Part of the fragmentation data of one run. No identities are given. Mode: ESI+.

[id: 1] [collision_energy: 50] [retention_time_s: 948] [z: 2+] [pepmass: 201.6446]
MZ | rel_int
84.0806 | 1.00
70.0650 | 0.65
72.0807 | 0.31
228.4267 | 0.29
274.1863 | 0.09
112.0862 | 0.08
130.0856 | 0.08
169.1345 | 0.07
157.1080 | 0.07
124.2287 | 0.06
60.0556 | 0.06
56.0498 | 0.06
85.0650 | 0.06
74.3588 | 0.06
96.8911 | 0.06
386.0430 | 0.05
51.1912 | 0.05
52.8769 | 0.05

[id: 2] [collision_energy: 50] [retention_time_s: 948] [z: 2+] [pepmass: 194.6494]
MZ | rel_int
84.0806 | 1.00
86.0963 | 0.19
69.0696 | 0.08
129.1020 | 0.06
228.4299 | 0.03
228.4017 | 0.03
56.0493 | 0.03
70.0651 | 0.02

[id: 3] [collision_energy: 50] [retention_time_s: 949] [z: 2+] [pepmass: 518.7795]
MZ | rel_int
228.4175 | 1.00
552.2863 | 0.12
129.1023 | 0.10
264.4972 | 0.05
561.6070 | 0.05
116.5944 | 0.05
339.5520 | 0.05
122.0446 | 0.04

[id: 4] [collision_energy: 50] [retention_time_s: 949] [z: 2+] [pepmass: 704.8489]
MZ | rel_int
228.4269 | 1.00
228.3958 | 0.22
704.8476 | 0.13
797.0657 | 0.12
1029.5939 | 0.11
308.2335 | 0.11
383.4854 | 0.11

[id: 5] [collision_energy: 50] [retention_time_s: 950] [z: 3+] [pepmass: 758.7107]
MZ | rel_int
228.4179 | 1.00
911.4401 | 0.53
988.9751 | 0.46
988.4897 | 0.40
1203.9236 | 0.28
1085.1791 | 0.28
809.7296 | 0.28
743.3257 | 0.26
911.9490 | 0.26
180.6908 | 0.22

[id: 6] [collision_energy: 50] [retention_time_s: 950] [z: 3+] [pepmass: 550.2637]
MZ | rel_int
228.4178 | 1.00
1151.1750 | 0.20
1109.0884 | 0.19
1001.0904 | 0.18
854.4124 | 0.17

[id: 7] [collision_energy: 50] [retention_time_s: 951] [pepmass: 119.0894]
MZ | rel_int
73.0838 | 1.00
72.0808 | 0.24
91.0543 | 0.20
62.9712 | 0.15

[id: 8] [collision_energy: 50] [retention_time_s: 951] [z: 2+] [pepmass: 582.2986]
MZ | rel_int
582.2953 | 1.00
228.4063 | 0.64
197.1042 | 0.34
143.0810 | 0.32
228.4384 | 0.31
950.4761 | 0.29
213.9868 | 0.21
157.0946 | 0.19
171.0762 | 0.18
162.3765 | 0.17

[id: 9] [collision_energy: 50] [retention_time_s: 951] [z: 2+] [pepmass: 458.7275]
MZ | rel_int
228.4309 | 1.00
228.4014 | 0.66
129.1027 | 0.61
778.6161 | 0.40
151.3902 | 0.35
110.6591 | 0.35
185.4840 | 0.35
210.1179 | 0.35
185.8479 | 0.34

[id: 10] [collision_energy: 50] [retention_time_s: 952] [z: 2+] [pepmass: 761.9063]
MZ | rel_int
228.4297 | 1.00
228.3994 | 0.64
1006.2115 | 0.32
173.6896 | 0.26

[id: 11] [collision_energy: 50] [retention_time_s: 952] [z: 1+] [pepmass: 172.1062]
MZ | rel_int
126.1013 | 1.00
110.0927 | 0.19
40.0642 | 0.18
46.2695 | 0.17

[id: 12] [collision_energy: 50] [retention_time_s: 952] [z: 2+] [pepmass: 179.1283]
MZ | rel_int
84.0807 | 1.00
72.0806 | 0.17
228.4110 | 0.12
130.0860 | 0.12
147.1130 | 0.09
129.1023 | 0.06
56.0495 | 0.05
67.0543 | 0.04
85.0840 | 0.04
55.0542 | 0.03

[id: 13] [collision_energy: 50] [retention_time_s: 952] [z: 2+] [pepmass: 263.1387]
MZ | rel_int
70.0650 | 1.00
84.0806 | 0.43
86.0964 | 0.39
84.0442 | 0.20
110.0711 | 0.19
249.1354 | 0.14
228.4229 | 0.10
102.0553 | 0.10
130.0500 | 0.07
231.1231 | 0.06
161.3963 | 0.04
125.8043 | 0.04
148.0599 | 0.04
103.9007 | 0.03
227.7651 | 0.03
76.4659 | 0.03

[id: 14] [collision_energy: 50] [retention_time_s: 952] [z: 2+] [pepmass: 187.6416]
MZ | rel_int
84.0806 | 1.00
72.0807 | 0.17
147.1128 | 0.15
130.0862 | 0.13
129.1022 | 0.10
228.4063 | 0.09
85.0840 | 0.09
56.0495 | 0.05
228.4370 | 0.03
246.1821 | 0.03
146.0594 | 0.03
148.1154 | 0.02
55.0541 | 0.02

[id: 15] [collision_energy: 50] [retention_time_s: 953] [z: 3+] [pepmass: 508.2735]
MZ | rel_int
228.4287 | 1.00
228.3965 | 0.38
626.3245 | 0.19
487.1852 | 0.13
336.0812 | 0.12

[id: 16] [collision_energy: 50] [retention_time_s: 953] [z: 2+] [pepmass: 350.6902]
MZ | rel_int
228.4285 | 1.00
84.0806 | 0.92
228.4498 | 0.65
86.8338 | 0.56
92.1004 | 0.52
357.4555 | 0.49
265.9317 | 0.49
177.2635 | 0.49
674.9675 | 0.48
112.1777 | 0.47
112.0865 | 0.46
259.5217 | 0.45

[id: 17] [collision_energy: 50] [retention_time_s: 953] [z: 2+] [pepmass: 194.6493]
MZ | rel_int
84.0807 | 1.00
70.0649 | 0.19
86.0964 | 0.18
228.4141 | 0.16
56.0499 | 0.10
98.0604 | 0.09
127.9206 | 0.09
94.6625 | 0.08
222.5754 | 0.08
387.7770 | 0.08

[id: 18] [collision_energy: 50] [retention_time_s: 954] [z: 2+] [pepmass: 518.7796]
MZ | rel_int
552.2908 | 1.00
228.4095 | 0.89
129.1028 | 0.72
228.4343 | 0.44
152.0700 | 0.39
840.7518 | 0.39
178.1328 | 0.30

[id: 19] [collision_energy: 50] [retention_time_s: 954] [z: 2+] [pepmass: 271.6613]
MZ | rel_int
70.0650 | 1.00
228.4172 | 0.68
175.1181 | 0.11
226.1616 | 0.07
271.6618 | 0.06
228.3909 | 0.06
320.3567 | 0.06
188.2589 | 0.06
98.0599 | 0.06
462.7886 | 0.06
172.8543 | 0.06
103.9429 | 0.05

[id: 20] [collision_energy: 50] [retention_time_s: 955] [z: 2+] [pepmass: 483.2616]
MZ | rel_int
228.4287 | 1.00
228.3964 | 0.35
481.2507 | 0.14
129.1021 | 0.09
406.5172 | 0.08
453.2591 | 0.08
213.1972 | 0.07

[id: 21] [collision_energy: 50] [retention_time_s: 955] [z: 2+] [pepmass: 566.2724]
MZ | rel_int
228.4331 | 1.00
228.4010 | 0.96
129.1028 | 0.18
946.4160 | 0.10
400.4540 | 0.09
127.0881 | 0.09
211.4000 | 0.08

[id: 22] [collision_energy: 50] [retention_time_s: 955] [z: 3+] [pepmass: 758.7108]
MZ | rel_int
228.4250 | 1.00
332.6231 | 0.17
475.9561 | 0.16
604.0934 | 0.16
819.5851 | 0.16
163.4875 | 0.14

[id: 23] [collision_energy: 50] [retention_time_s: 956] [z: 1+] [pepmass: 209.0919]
MZ | rel_int
70.0650 | 1.00
84.0441 | 0.51
181.0973 | 0.33
115.0470 | 0.10

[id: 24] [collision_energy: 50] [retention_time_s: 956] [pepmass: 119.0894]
MZ | rel_int
73.0840 | 1.00
72.0807 | 0.22
103.0542 | 0.21
56.0575 | 0.17

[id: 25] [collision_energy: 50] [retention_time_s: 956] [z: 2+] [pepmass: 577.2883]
MZ | rel_int
228.4199 | 1.00
204.3199 | 0.20
228.3672 | 0.18
228.4853 | 0.18
752.3796 | 0.17
211.6917 | 0.15
234.8512 | 0.15
255.4743 | 0.14

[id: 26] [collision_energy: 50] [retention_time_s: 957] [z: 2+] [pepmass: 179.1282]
MZ | rel_int
84.0807 | 1.00
72.0807 | 0.14
147.1129 | 0.11
130.0861 | 0.11
129.1022 | 0.08
56.0494 | 0.04
246.1820 | 0.03
55.0540 | 0.03
67.0541 | 0.02
179.1295 | 0.02

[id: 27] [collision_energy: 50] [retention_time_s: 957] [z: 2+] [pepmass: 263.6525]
MZ | rel_int
70.0650 | 1.00
84.0806 | 0.42
86.0962 | 0.39
110.0710 | 0.24
84.0441 | 0.24
228.4080 | 0.18
249.1342 | 0.17
102.0547 | 0.11
231.1247 | 0.09
148.0605 | 0.09
130.0497 | 0.09
228.4371 | 0.08
56.0496 | 0.07
69.0700 | 0.06
460.2487 | 0.05
57.6710 | 0.05
159.1074 | 0.05
66.2130 | 0.05

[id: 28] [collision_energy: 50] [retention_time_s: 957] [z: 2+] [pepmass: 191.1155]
MZ | rel_int
70.0651 | 1.00
110.0713 | 0.42
156.0770 | 0.32
84.0808 | 0.25
228.4247 | 0.21
118.9736 | 0.07

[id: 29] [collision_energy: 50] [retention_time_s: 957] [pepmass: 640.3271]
MZ | rel_int
70.0651 | 1.00
86.0603 | 0.60
459.7270 | 0.46
95.9818 | 0.41
112.0457 | 0.39
90.0061 | 0.37

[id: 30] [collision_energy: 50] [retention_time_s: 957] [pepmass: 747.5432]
MZ | rel_int
84.0809 | 1.00
129.1024 | 0.92
244.7571 | 0.57
114.0521 | 0.41

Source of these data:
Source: Escherichia coli
Acquired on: Thermo Orbitrap Exploris 240
This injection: strain: clinical isolate; treatment: untreated growth control; time: 2 h; material: culture supernatant; timepoint: 2h; sample source: E coli bacteria medium supernatant
Project: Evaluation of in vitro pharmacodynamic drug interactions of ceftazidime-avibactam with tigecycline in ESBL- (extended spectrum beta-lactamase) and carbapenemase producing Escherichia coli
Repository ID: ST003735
